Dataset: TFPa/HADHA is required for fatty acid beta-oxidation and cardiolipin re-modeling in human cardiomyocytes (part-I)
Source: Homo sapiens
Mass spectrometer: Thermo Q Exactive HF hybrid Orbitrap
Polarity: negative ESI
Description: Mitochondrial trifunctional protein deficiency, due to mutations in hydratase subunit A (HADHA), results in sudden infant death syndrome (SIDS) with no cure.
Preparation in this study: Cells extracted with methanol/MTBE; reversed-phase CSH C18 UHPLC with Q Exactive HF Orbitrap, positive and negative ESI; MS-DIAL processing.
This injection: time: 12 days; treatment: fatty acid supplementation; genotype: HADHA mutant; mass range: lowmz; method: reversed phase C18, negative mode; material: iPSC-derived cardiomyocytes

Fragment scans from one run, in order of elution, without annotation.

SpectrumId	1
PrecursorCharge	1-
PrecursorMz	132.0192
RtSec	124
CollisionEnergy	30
77.013  999
80.306  252
129.265  210
111.806  197

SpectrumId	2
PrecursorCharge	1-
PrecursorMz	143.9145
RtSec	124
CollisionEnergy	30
99.925  999
143.915  66
72.032  47
120.966  38

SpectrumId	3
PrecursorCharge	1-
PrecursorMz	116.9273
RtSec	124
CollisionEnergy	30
116.927  999
99.925  237
90.008  21

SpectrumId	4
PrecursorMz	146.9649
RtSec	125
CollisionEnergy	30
88.122  999
87.898  965
128.573  907
84.279  899

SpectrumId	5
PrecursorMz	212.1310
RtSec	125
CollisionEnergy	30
148.112  999
146.096  471
141.000  296
92.049  257
156.012  215
136.043  211
134.027  53

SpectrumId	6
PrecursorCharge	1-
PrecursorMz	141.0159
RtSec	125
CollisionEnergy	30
105.037  999
98.532  880

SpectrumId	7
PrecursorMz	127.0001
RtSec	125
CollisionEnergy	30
96.861  999
70.435  993
89.158  947
82.538  933

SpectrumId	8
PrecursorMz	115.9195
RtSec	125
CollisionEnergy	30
115.920  999
89.013  595
99.925  235

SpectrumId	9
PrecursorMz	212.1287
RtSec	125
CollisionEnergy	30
148.112  999
146.097  451
92.049  313
141.001  270
136.043  221
156.011  213

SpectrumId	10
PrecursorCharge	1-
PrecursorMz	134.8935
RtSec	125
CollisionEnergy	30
134.894  999
99.925  17

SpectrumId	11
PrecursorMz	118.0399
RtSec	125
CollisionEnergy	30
118.040  999
91.029  403
100.925  384
70.928  76

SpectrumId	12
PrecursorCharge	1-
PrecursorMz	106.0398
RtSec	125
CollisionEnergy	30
106.040  999
93.796  32
100.677  32
102.212  25

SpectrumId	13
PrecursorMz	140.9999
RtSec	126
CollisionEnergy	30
141.019  999
141.045  369

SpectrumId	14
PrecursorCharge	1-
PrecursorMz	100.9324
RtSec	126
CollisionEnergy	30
100.932  999
72.187  10
86.119  9

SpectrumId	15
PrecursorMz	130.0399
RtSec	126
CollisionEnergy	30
130.040  999
89.014  233
107.904  115
89.331  105
70.791  98
111.812  96
89.467  94
90.178  93
87.591  87

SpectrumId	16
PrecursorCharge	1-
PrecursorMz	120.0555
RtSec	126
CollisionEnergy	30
120.056  999
96.983  56
78.912  50

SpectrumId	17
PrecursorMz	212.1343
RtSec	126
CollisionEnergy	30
148.112  999
146.097  422
92.049  318
141.000  298
156.011  207
136.043  203
134.027  58

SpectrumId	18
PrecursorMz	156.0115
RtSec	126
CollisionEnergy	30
156.012  999
92.049  400
79.980  16
129.045  16
110.119  11

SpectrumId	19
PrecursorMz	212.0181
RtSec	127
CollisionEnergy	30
148.112  999
146.096  486
92.049  295
141.001  270
156.011  249
136.043  215
134.027  71

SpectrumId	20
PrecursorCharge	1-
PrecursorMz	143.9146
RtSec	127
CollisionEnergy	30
99.925  999
143.915  68

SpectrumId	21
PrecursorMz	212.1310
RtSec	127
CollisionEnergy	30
148.112  999
146.097  441
92.049  316
141.001  305
136.043  191
156.012  172

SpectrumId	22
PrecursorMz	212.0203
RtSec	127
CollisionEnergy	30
148.112  999
146.097  433
141.000  299
92.049  276
156.011  219
136.043  198
134.027  65

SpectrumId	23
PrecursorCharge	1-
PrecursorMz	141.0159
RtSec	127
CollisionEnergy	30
141.020  999
95.047  251
105.078  235

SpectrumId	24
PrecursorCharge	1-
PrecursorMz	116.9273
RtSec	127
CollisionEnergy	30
116.927  999
99.925  238
90.009  8

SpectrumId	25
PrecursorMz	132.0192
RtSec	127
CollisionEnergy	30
77.013  999
91.029  400
74.949  333

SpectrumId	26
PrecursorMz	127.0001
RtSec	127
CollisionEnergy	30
75.742  999
85.729  922
75.942  894

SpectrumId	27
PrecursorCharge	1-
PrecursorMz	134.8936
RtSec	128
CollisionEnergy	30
134.894  999
99.925  16
76.519  15

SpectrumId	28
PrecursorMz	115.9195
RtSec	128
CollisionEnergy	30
115.920  999
89.013  735
81.149  110
95.780  109
72.700  96
88.524  94
90.730  93

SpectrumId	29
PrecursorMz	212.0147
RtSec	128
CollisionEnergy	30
148.112  999
146.097  469
141.000  283
92.049  275
136.043  243
156.012  210
134.027  55

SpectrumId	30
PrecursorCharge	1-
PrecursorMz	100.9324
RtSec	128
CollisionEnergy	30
100.932  999
99.925  790
100.966  13

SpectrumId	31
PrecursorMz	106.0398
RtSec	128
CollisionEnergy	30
106.040  999
95.502  24
88.155  23
81.201  22

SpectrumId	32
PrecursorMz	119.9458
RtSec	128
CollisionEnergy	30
93.545  999

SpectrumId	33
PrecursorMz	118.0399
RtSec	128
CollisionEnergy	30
118.039  999
100.925  745
91.029  385

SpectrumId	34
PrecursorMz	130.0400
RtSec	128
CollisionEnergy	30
130.040  999
89.013  215
103.321  110
97.214  101

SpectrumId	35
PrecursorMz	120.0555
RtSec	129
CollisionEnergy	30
120.056  999
116.038  72
101.974  70

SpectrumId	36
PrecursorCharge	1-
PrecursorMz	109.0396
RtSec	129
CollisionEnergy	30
109.040  999
82.029  234
81.992  144
101.855  136
106.938  134
83.074  114

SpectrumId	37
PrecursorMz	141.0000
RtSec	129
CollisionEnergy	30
114.009  999
102.123  822
86.088  793

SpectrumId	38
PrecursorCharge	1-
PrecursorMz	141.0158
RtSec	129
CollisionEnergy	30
141.020  999
130.201  527
94.316  510

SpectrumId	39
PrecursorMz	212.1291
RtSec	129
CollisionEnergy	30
148.112  999
146.097  469
141.000  333
92.049  297
136.043  231
156.011  206
134.027  64

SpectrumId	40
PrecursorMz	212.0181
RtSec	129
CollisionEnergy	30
148.112  999
146.096  464
141.000  326
92.049  320
136.043  224
156.011  221

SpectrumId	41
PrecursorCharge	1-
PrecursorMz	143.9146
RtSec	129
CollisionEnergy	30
99.924  999
80.096  62
125.018  46
74.071  44

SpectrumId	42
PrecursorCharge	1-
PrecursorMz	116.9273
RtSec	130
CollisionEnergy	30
116.927  999
99.925  220
90.008  17

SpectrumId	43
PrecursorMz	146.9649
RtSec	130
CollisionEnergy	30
74.724  999
118.770  971
102.287  949
92.887  942

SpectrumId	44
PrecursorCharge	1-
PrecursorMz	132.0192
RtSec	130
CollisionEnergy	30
77.013  999
91.029  805
112.433  529
112.602  426

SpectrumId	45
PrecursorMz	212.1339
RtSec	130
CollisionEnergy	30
148.112  999
146.097  441
141.000  283
92.049  281
136.043  244
156.012  199
134.027  57

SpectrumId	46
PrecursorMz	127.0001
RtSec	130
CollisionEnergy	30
122.972  999
93.504  978
106.951  970
123.614  955

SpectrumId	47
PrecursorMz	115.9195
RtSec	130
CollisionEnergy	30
115.920  999
89.014  482
99.924  157

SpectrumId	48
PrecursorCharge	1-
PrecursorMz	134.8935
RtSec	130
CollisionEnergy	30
134.894  999
82.539  14
84.089  13

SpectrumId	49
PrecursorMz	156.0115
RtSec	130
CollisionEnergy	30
156.012  999
92.049  360
129.045  27
78.972  16
79.980  15
101.013  12

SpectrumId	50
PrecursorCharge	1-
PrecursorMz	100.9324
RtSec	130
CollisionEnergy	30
100.932  999
99.925  796
100.967  15

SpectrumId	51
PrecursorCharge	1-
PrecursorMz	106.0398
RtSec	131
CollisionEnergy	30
106.040  999
101.145  35

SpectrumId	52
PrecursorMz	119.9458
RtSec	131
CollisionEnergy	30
74.389  999
100.448  961
85.173  898

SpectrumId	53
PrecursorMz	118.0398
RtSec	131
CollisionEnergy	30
118.040  999
91.029  539
100.925  520

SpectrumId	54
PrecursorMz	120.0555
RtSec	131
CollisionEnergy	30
120.056  999
117.576  56

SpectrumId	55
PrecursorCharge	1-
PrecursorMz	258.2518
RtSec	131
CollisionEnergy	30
258.252  999
258.317  10
258.169  7
258.302  5

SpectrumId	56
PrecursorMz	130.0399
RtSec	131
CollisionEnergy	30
130.040  999
92.535  111
76.202  98
83.452  96
109.494  94

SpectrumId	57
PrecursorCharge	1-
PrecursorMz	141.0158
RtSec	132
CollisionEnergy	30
141.019  999
114.009  578
91.980  492
104.485  475
105.650  475
104.542  466
137.722  421

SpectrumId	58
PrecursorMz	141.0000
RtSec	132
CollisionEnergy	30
111.964  999
127.085  919

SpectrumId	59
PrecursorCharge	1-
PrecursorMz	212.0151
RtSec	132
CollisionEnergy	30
148.112  999
146.097  409
141.000  262
92.049  256
136.043  199
156.012  179
212.014  62

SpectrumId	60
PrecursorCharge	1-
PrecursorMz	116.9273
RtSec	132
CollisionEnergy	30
116.927  999
99.925  224
90.009  16

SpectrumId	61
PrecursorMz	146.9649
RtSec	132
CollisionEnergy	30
81.907  999
141.517  942
70.256  923

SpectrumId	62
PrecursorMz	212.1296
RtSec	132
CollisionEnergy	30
148.112  999
146.097  460
141.001  291
92.049  279
156.012  207
136.043  205
134.027  62

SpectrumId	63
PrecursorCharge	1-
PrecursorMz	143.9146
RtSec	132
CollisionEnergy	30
99.925  999
121.554  54

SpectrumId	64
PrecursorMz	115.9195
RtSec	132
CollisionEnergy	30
115.919  999
89.013  424
99.925  92

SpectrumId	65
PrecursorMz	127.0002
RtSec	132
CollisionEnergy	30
122.852  999

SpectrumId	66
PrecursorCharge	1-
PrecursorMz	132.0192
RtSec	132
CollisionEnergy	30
77.013  999
91.029  758
73.886  509
101.897  456

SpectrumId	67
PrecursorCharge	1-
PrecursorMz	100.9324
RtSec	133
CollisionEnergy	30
100.932  999
72.015  7

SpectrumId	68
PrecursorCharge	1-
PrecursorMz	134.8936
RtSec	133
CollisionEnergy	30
134.894  999
99.925  24
111.135  11

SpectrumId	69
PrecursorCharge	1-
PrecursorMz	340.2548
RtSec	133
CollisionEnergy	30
258.252  999
340.254  205
220.018  14
315.699  12

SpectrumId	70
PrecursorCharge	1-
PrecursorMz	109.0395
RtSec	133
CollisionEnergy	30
109.040  999
82.029  304
95.941  123

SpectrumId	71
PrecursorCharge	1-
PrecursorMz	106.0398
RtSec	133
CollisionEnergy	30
106.040  999
90.008  29
99.997  27

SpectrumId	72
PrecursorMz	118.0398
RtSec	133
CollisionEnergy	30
118.040  999
100.925  493
91.029  492
93.057  109
115.062  104

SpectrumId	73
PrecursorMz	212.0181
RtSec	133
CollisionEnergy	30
148.112  999
146.097  488
141.000  310
92.049  284
136.043  194
156.011  191
134.027  73

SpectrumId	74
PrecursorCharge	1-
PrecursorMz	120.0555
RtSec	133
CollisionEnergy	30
120.056  999
119.923  102
120.019  59

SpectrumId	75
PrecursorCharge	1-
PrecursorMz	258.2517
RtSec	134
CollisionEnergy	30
258.252  999
258.319  8
258.189  5

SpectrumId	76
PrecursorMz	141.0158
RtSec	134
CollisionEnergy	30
141.020  999
72.663  302

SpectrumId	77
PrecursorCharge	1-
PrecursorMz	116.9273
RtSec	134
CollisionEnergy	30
116.927  999
99.925  223
90.008  17

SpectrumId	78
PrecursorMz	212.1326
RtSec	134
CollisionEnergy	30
148.112  999
146.097  489
141.001  293
92.049  283
156.012  209
136.043  189

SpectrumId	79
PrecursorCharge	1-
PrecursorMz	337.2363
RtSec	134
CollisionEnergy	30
255.233  999
337.236  222
255.201  14
220.775  13

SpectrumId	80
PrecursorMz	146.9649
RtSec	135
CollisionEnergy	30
70.891  999
78.189  978

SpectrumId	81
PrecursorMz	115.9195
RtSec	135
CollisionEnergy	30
115.920  999
89.013  534
99.925  107

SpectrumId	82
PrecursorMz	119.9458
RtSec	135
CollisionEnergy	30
85.972  999
110.066  909

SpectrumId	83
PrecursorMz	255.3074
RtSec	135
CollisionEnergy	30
255.233  999
255.168  10
255.317  7

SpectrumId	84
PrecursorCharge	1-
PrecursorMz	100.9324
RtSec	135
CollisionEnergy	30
100.932  999
99.925  746
100.966  26

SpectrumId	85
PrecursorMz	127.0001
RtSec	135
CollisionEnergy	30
107.612  999
73.525  984
118.534  909
72.707  862
110.204  838

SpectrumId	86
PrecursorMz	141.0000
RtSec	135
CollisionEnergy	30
114.008  999
134.967  985

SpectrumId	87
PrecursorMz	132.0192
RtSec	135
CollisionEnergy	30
77.013  999
91.029  773
88.783  594
77.801  513

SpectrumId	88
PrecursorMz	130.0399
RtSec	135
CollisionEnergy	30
130.040  999
89.013  195
104.666  107
73.581  102

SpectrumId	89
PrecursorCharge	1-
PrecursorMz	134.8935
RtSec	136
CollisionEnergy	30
134.894  999
99.924  14
83.874  12

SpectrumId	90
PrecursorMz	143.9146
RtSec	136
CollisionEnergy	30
99.925  999
143.915  85

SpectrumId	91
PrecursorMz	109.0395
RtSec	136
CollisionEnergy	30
109.039  999
82.028  295
92.841  124
73.865  109
88.389  103
